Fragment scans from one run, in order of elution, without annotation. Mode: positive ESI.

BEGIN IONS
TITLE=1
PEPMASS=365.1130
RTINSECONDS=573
365.113 999
184.891 379
159.092 127
161.023 127
318.158 117
168.086 111
184.913 109
227.207 104
268.216 102
197.064 101
END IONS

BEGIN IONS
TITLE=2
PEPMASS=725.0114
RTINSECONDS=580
87.046 999
203.133 734
117.093 326
233.183 326
704.991 322
145.086 313
631.417 300
718.328 249
341.200 239
365.110 236
END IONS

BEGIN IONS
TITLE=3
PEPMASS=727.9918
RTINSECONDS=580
727.987 999
707.476 151
705.003 131
184.077 129
365.113 125
534.342 102
360.215 91
204.131 90
172.100 86
284.833 86
END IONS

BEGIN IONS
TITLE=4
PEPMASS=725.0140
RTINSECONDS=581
87.047 999
203.141 756
117.096 729
145.087 637
458.304 540
229.152 486
707.486 464
261.181 448
90.992 443
234.186 427
END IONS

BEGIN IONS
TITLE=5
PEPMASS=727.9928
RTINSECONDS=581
727.992 999
87.047 299
365.116 186
417.266 165
428.787 155
475.288 145
162.914 143
233.186 139
282.827 135
417.343 135
END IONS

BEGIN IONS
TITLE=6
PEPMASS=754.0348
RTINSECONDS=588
203.133 999
87.047 840
261.175 575
200.133 506
417.259 449
117.095 444
226.958 400
291.247 342
139.079 330
752.054 310
END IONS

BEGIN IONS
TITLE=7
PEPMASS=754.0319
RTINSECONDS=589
203.132 999
87.046 877
117.094 578
200.127 535
184.070 527
261.177 480
145.089 460
233.176 421
319.216 400
115.082 396
END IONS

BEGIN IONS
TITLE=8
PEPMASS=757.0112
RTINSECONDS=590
757.011 999
87.048 305
184.077 206
200.123 159
359.212 145
399.242 140
341.196 130
734.008 130
229.145 126
734.500 126
END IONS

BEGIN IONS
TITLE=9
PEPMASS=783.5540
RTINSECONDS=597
87.047 999
203.131 860
365.116 740
261.173 689
117.094 684
417.254 597
107.968 421
233.180 402
707.456 370
284.819 351
END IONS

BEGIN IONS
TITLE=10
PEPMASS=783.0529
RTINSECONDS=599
87.048 999
203.132 531
88.052 430
226.956 410
184.078 370
762.531 332
117.095 309
175.138 304
258.172 297
115.081 283
END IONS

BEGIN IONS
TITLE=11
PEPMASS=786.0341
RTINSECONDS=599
786.033 999
341.202 146
87.046 112
184.077 112
261.177 108
365.113 103
157.124 92
203.131 87
764.031 79
284.814 71
END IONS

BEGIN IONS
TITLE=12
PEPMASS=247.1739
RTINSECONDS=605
124.091 999
148.090 435
149.097 197
189.120 197
107.067 177
125.091 172
165.120 172
101.066 132
73.067 128
234.204 119
END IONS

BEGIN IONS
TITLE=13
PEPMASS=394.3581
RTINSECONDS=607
394.359 999
134.101 234
323.268 42
90.979 24
135.105 20
322.264 15
355.259 14
106.070 12
226.956 12
324.274 12
END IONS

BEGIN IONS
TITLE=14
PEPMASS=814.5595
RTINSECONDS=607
814.561 999
87.048 302
203.138 299
402.736 153
261.171 135
533.359 116
115.083 113
341.215 108
243.947 106
399.244 106
END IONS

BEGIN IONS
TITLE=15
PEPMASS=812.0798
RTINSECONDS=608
203.136 999
261.173 667
117.096 624
229.154 549
87.047 533
233.044 426
417.255 422
145.092 403
765.503 387
400.242 383
END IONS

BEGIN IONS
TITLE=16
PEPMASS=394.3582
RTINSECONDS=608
394.358 999
134.101 209
323.270 109
134.131 76
226.959 70
259.142 65
158.971 64
85.066 62
392.214 61
107.973 60
END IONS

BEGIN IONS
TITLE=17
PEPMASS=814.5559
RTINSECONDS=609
814.555 999
203.135 138
87.047 132
791.549 131
200.128 122
707.470 99
417.266 97
399.251 96
705.456 96
145.090 91
END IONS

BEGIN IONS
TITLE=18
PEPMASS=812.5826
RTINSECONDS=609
203.136 999
791.544 950
87.047 777
117.094 734
341.204 611
365.109 579
515.794 537
256.168 530
144.923 493
707.480 475
END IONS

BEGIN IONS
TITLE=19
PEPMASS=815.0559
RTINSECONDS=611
815.057 999
791.585 160
792.041 138
203.137 133
258.173 129
200.128 117
359.212 111
341.206 94
204.990 77
87.047 75
END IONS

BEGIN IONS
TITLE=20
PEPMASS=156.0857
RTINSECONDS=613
156.085 999
128.067 161
77.038 112
86.068 107
121.091 90
104.052 88
154.068 81
127.053 73
103.056 51
END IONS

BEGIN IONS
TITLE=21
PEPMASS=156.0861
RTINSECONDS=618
156.085 999
78.036 122
103.056 122
130.076 109
154.071 107
127.054 95
104.058 92
128.064 90
129.069 88
153.990 85
END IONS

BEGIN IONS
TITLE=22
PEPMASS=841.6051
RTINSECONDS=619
87.047 999
820.567 809
203.135 631
117.095 558
200.128 515
145.094 469
233.183 469
366.114 422
533.341 391
765.528 372
END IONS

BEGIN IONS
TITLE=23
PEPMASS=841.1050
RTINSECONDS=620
203.137 999
87.047 636
200.129 361
258.174 330
226.959 300
261.179 290
115.077 278
145.089 267
233.180 267
417.253 252
END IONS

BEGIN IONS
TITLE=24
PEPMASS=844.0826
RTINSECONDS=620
844.081 999
87.046 200
200.131 155
632.413 112
99.083 101
203.134 101
320.222 96
233.181 94
341.202 94
203.165 84
END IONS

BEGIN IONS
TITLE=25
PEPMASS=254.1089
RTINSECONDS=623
172.103 999
87.048 638
112.078 365
101.063 307
212.243 267
186.121 142
210.102 129
184.987 122
156.086 113
194.087 111
END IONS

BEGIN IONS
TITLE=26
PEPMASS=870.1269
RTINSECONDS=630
87.047 999
203.133 879
200.131 801
261.176 543
204.137 413
649.446 307
99.083 290
229.142 286
88.054 275
417.256 272
END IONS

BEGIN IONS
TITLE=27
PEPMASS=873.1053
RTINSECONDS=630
873.103 999
200.130 223
849.592 119
313.213 108
294.951 107
234.157 103
87.048 101
203.134 100
863.593 97
203.035 96
END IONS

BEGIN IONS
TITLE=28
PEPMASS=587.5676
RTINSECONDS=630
587.567 999
313.280 116
90.981 113
80.955 110
383.017 104
218.933 101
186.119 100
226.958 96
283.063 96
317.249 93
END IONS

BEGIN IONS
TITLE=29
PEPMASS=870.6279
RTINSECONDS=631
87.046 999
158.965 486
203.134 418
261.179 377
145.090 371
117.096 346
473.279 319
226.957 291
591.370 266
479.314 241
END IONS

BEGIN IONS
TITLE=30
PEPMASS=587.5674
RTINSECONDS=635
587.568 999
216.926 52
158.973 41
230.989 40
213.020 38
161.022 35
585.542 33
217.093 31
539.641 31
443.333 29
END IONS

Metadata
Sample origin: Homo sapiens
MS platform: maXis
Study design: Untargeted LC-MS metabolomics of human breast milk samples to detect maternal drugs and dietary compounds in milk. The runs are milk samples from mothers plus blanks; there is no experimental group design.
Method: RPLC positive mode, maXis impact HD
Material: breast milk
Title: human breast milk metabolomics (positive mode)
Accession: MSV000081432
